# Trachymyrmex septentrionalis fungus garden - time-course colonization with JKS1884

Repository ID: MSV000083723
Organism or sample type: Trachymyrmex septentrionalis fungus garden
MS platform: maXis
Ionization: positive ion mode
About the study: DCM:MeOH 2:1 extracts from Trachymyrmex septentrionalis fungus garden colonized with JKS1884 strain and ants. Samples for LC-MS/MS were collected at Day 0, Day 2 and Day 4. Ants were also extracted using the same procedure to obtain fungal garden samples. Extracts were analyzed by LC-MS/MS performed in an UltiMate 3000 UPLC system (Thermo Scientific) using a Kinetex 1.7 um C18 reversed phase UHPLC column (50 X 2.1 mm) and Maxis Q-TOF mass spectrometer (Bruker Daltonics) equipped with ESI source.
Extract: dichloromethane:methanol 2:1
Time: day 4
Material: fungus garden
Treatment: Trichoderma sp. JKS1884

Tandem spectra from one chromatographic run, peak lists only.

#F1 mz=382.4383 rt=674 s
151.0255 5
161.9891 4
213.0389 4
281.0880 4
282.3165 5
340.4086 6
380.4254 15
382.4380 100

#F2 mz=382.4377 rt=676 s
139.1118 4
177.0207 5
279.1569 3
310.3460 5
366.3965 3
380.3529 3
380.4214 22
382.4359 100

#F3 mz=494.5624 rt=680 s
119.9633 3
198.1000 3
216.2368 3
242.2283 3
249.1004 3
268.3132 3
282.3104 11
283.3105 6
284.3325 6
289.7875 3
300.3255 9
309.1064 3
337.1962 3
338.3755 4
354.8217 2
408.4593 3
492.5462 3
494.5610 100

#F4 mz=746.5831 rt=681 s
119.0754 4
157.1052 5
203.1463 6
227.1295 4
243.1561 6
247.2404 6
319.2232 4
335.1109 5
335.2169 11
349.1882 9
401.3084 6
437.3385 4
551.5129 4
605.6297 4
678.5941 100
679.5981 41
680.5952 10
680.6438 7
700.5895 5
701.5867 6
743.5823 10

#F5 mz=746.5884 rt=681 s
235.0960 4
249.1511 4
292.0362 4
317.2078 7
330.3898 3
338.2347 4
347.0415 3
363.2958 4
433.3427 4
434.2473 4
489.2822 4
565.6382 3
604.5488 3
678.5095 4
678.5978 100
679.6108 35
680.6077 18

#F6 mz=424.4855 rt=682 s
100.0814 4
147.1229 4
170.1495 4
197.0758 4
203.0656 6
209.0864 5
225.0409 5
235.1380 4
254.2878 4
256.2994 8
272.3164 5
284.3257 14
300.3291 12
317.2162 5
338.3761 14
408.4572 5
421.2249 4
422.4334 13
422.4658 13
424.4844 100

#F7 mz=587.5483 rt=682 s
164.0750 2
191.0643 2
237.0282 3
249.1456 2
330.2417 2
340.4015 2
507.4818 2
585.6120 4
587.5469 100

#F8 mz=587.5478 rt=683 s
125.0659 1
299.2734 1
332.2889 1
341.0220 1
365.1802 1
585.4792 1
587.5457 100

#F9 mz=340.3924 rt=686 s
96.0905 7
171.1471 6
219.0115 6
237.1166 7
338.3832 5
340.3918 100

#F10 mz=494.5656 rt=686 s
132.1459 5
135.9699 5
151.0397 3
184.2123 7
187.2265 5
192.0079 4
212.2359 3
240.2242 5
240.2661 5
242.2980 4
268.2945 5
269.3127 7
270.3147 4
271.3138 4
282.2871 3
282.3152 6
284.3299 13
293.0617 4
300.3195 7
301.3351 3
311.2922 4
424.7989 4
426.8028 4
436.4903 4
492.5575 6
494.5634 100

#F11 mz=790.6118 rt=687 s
147.0261 1
171.9764 1
184.0770 6
185.0760 2
342.1404 1
366.2802 1
388.2349 2
402.2607 4
420.2690 16
421.2715 7
422.2711 2
661.0390 2
706.6367 1
721.9307 1
722.1022 1
722.4438 2
722.6274 100
723.5327 3
723.6299 46
724.6279 10
725.6317 3
726.5371 1
787.5928 2

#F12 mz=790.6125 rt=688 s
101.0697 2
146.0225 3
175.1268 2
176.0311 3
184.0751 8
259.0982 1
287.1305 2
295.1543 2
315.2297 1
340.2798 5
343.9531 1
363.2003 2
372.2527 1
374.2047 2
384.2498 1
403.6584 2
420.2690 21
421.2703 7
424.4873 1
500.4002 1
605.4346 2
605.5397 2
709.3764 1
721.9954 1
722.6237 100
723.6285 55
724.6340 9
725.6438 4

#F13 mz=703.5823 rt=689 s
228.0608 6
252.2645 9
254.2838 4
264.2646 33
265.2538 20
266.2526 4
282.2762 71
283.2790 12
284.2807 6
285.0069 4
300.2853 20
301.2893 15
303.0115 4
318.3022 6
323.2774 5
340.2759 4
365.3524 5
568.4251 4
599.4574 6
629.6064 4
634.6096 5
646.6116 6
664.6081 7
666.6174 4
682.6497 10
683.6417 13
701.8058 4
703.5794 100

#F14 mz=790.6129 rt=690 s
120.9912 4
146.0207 2
164.0219 2
184.0724 4
185.0783 3
198.0925 2
340.2837 3
368.1003 2
380.2746 2
420.2660 20
421.2755 3
488.5583 2
575.4131 2
607.6842 2
719.8762 2
722.6255 100
723.6268 42
724.5690 2
724.6396 16
725.6324 4
787.2150 2
788.6380 2

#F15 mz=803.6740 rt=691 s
119.0877 1
133.9804 2
159.9850 2
173.9736 2
183.1166 1
201.9945 2
229.0789 2
234.0614 2
240.0567 2
316.9296 2
414.1945 2
711.5457 1
734.6632 2
801.6857 2
803.6730 100

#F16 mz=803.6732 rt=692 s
110.0862 1
121.9990 1
176.0429 1
208.1032 1
211.0268 1
229.0728 1
235.1294 1
236.0798 1
238.1063 1
238.2277 1
270.0392 1
320.0675 1
374.2266 1
380.1558 1
381.2820 1
477.3415 1
673.4581 1
713.4821 1
722.6286 1
723.6371 1
734.6792 1
735.6674 1
754.5686 1
803.6758 100

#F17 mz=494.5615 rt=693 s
116.9869 4
140.1482 5
169.1684 4
179.0703 4
210.2187 4
216.2249 4
240.2493 4
241.2752 4
242.2944 4
268.2759 4
270.3138 8
282.3154 14
283.8155 4
284.3336 7
293.1004 4
296.3356 5
298.3196 5
299.3215 6
300.3279 8
301.3223 5
352.3683 6
371.3990 4
491.2835 4
492.5369 5
494.5644 100

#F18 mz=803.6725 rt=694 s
127.1375 1
137.0968 1
233.0140 1
236.1662 1
249.1161 1
263.1730 1
339.1437 1
391.2857 1
484.2458 1
515.3586 1
625.4927 1
660.4450 1
677.4880 1
734.6640 1
735.6684 1
801.6240 1
803.6759 100

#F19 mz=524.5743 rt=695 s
95.0912 3
212.2375 6
214.2501 2
216.2289 3
239.2401 2
240.2448 4
254.2830 5
255.2825 4
268.2984 47
269.3027 10
270.2775 2
270.3054 3
272.3019 5
284.3302 5
296.3304 28
297.3335 8
300.3229 7
311.3419 3
328.3527 4
352.3836 4
354.3717 3
354.4024 3
356.3861 3
482.2442 4
506.5512 4
521.5973 5
522.5933 100
524.5748 80

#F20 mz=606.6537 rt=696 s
103.9469 2
161.1311 2
167.0784 2
209.1109 3
240.2881 2
267.2664 4
282.2745 5
283.2533 2
284.2943 3
285.3032 2
286.2785 2
296.3307 4
310.3084 2
323.3320 3
328.3614 2
338.3399 2
352.3891 11
354.3735 2
355.0712 2
355.3674 2
387.2224 2
422.0801 2
590.6639 3
591.6588 2
604.5722 2
604.6173 3
604.6589 5
606.6526 100

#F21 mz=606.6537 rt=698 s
127.1451 3
133.9825 4
179.1853 2
194.1025 2
195.1310 2
267.2336 3
267.2760 6
270.3159 3
282.2828 2
296.3333 7
297.3318 4
320.2248 2
323.2994 2
323.3291 3
324.3622 2
340.3863 3
352.3962 4
565.4245 2
590.6788 3
604.6439 4
606.6564 100

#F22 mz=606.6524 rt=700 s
123.1196 2
133.9709 3
141.1417 2
191.0266 3
219.2172 3
254.2740 2
267.2678 4
280.3121 2
284.3272 6
296.3399 3
323.3296 3
326.3856 4
327.3835 2
328.3514 2
352.3927 3
370.3634 2
561.5865 2
564.5583 4
590.6129 3
590.6656 2
591.6219 4
591.6841 2
604.6365 5
606.6547 100

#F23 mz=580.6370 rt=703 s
153.0964 5
243.2802 5
269.3061 6
270.2807 9
282.3117 10
283.2835 6
284.3176 7
295.2973 6
296.3337 14
300.3230 39
323.3234 7
324.3250 8
324.3645 8
325.3282 8
325.3680 7
326.3553 6
326.3861 8
329.3506 6
342.3416 10
356.3834 6
369.3852 6
383.9772 5
398.4020 5
538.6089 5
541.4298 5
578.6230 89
578.6501 90
580.6349 100

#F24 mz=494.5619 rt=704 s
125.1316 5
172.8641 3
179.0618 4
207.2136 3
226.8981 4
229.2726 3
243.2948 3
257.1169 4
270.3131 4
272.2888 3
279.1467 3
282.3115 8
284.3300 4
286.3048 4
289.2081 4
293.1342 3
300.3244 11
313.2822 3
357.3895 3
426.8008 3
462.4141 3
492.5445 15
494.5643 100

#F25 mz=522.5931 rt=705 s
142.1635 2
233.1475 3
256.2607 2
257.3050 3
268.3021 33
269.3012 3
270.3139 8
282.3255 4
284.3283 4
296.3305 24
297.3317 5
300.3340 2
349.1924 3
396.9686 2
506.5597 4
520.5809 6
522.5931 100

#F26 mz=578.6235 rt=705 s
95.0911 6
123.0462 7
124.1242 5
205.0484 6
208.1081 5
213.1658 4
221.1070 5
239.2414 6
251.2091 5
271.3138 5
282.2764 6
282.3194 6
282.3435 5
284.3105 5
294.3110 5
299.3167 5
300.2755 5
300.3223 26
301.3307 8
310.3463 5
325.3630 8
489.2892 5
576.6394 12
578.6284 100

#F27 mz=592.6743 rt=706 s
284.3372 1
340.3935 1
590.6572 3
592.6732 100

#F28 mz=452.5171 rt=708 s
144.1728 2
206.1538 2
209.0727 2
233.2299 2
284.3076 2
284.3370 7
285.3358 2
300.3264 10
301.3273 4
310.3550 2
328.3536 15
329.3621 4
338.3764 3
340.3629 3
340.3928 2
434.4609 4
447.8698 2
450.4974 2
452.5155 100

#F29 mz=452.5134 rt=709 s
133.9747 2
144.1371 2
187.0372 2
197.0819 2
200.2346 4
256.3048 1
280.2936 3
283.3165 2
284.3312 3
285.0531 2
298.3099 2
300.3263 21
310.3369 2
328.3549 13
329.3648 3
340.3553 2
342.3714 2
355.3737 2
366.3971 5
434.4644 5
450.4987 2
452.5145 100

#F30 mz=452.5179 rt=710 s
123.0447 2
135.9751 2
156.1384 3
200.2389 2
231.0564 2
256.2961 3
258.2701 2
273.2946 2
282.3156 3
284.3289 11
285.3436 4
286.3297 2
300.3266 13
319.1478 2
323.2078 3
328.3523 21
338.3835 7
340.3544 5
365.3868 2
366.4087 3
368.3809 2
434.4661 3
452.5152 100
